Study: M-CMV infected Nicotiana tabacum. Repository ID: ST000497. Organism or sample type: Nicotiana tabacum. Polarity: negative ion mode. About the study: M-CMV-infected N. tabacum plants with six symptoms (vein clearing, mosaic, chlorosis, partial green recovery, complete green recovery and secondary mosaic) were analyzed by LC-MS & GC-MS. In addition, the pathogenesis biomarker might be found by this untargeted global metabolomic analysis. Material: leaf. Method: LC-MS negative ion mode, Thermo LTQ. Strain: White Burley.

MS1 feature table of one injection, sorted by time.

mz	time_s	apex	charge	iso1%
831.0	351	6.1e3	-	-
829.8	351	6.0e3	-	-
432.2	351	5.9e3	-	-
781.5	351	5.2e3	1	53
356.5	351	1.1e5	-	-
403.4	351	6.2e4	1	24
788.9	351	1.0e4	-	-
398.9	352	1.0e4	-	-
767.5	352	5.8e3	1	33
167.1	352	5.3e3	-	-
745.3	352	2.8e5	1	48
743.6	352	4.5e4	-	-
765.6	352	7.7e3	-	-
485.3	352	6.1e3	-	-
513.3	353	3.6e4	1	28
744.7	353	6.8e4	-	-
766.7	354	5.4e3	-	-
652.9	354	5.3e3	-	-
518.6	354	7.5e3	-	-
346.4	355	1.1e5	-	-
396.4	355	7.3e3	-	-
297.4	355	6.1e3	-	-
873.1	355	5.6e3	-	-
723.7	355	5.3e3	-	-
106.8	355	5.1e3	-	-
480.5	355	1.4e5	1	39
542.1	355	1.8e4	1	22
875.7	355	8.5e3	-	-
279.4	356	9.5e3	-	-
397.1	356	8.5e3	-	-
541.5	356	8.3e3	-	-
353.3	356	9.5e3	1	21
837.7	358	1.5e5	1	44
599.4	359	4.4e4	1	35
693.5	359	2.4e4	1	37
796.7	359	7.4e3	1	32
817.7	359	1.2e5	1	49
793.7	360	1.4e5	1	45
397.1	360	1.8e4	1	23
353.0	360	1.7e4	-	-
279.4	360	1.4e4	1	22
747.3	361	1.0e5	1	39
741.6	361	2.8e4	1	35
400.8	362	8.7e3	-	-
350.8	362	6.3e3	1	19
179.0	362	5.5e4	-	-
907.4	363	7.6e3	1	61
917.5	363	5.2e3	1	61
746.7	363	1.2e4	-	-
815.7	365	2.2e5	1	45
311.4	365	2.2e4	1	23
777.5	365	7.8e3	-	-
620.7	366	2.0e4	1	50
119.0	366	6.9e3	-	-
911.5	366	1.1e4	-	-
186.1	367	2.5e4	-	-
357.0	367	7.5e3	-	-
667.5	367	5.4e3	1	45
909.0	367	7.2e3	-	-
697.6	367	6.7e3	-	-
166.1	367	6.5e3	-	-
372.3	368	8.3e3	-	-
373.1	368	2.7e4	1	32
329.1	368	1.8e4	-	-
173.0	368	1.8e4	-	-
937.5	369	2.5e4	1	69
787.6	369	1.3e4	1	54
779.7	369	1.2e4	1	59
924.6	370	6.3e4	1	60
927.6	370	7.5e3	-	-
745.6	370	2.4e4	1	49
887.2	371	5.5e3	-	-
922.9	372	1.5e4	-	-
763.0	372	9.0e3	-	-
683.6	373	2.3e4	1	38
926.6	373	1.4e4	-	-
910.5	373	9.2e3	-	-
714.6	373	5.3e3	-	-
255.3	373	2.1e5	1	18
329.1	373	1.1e5	1	25
90.9	373	6.4e4	-	-
135.0	373	5.1e4	1	7
909.4	373	9.8e3	-	-
841.7	373	5.4e3	1	71
813.6	373	5.2e3	1	71
373.0	374	1.6e5	1	24
923.6	374	9.4e4	-	-
372.4	374	5.1e4	-	-
913.5	374	4.7e4	1	53
328.5	374	3.3e4	-	-
819.7	374	2.4e4	1	48
763.7	374	2.4e4	1	49
843.7	374	6.4e3	1	46
774.7	374	6.3e3	1	73
758.9	374	5.5e3	-	-
935.4	374	9.3e3	1	90
833.7	374	2.2e4	1	45
912.8	374	1.3e4	-	-
144.9	376	3.1e4	-	-
133.0	376	6.0e3	-	-
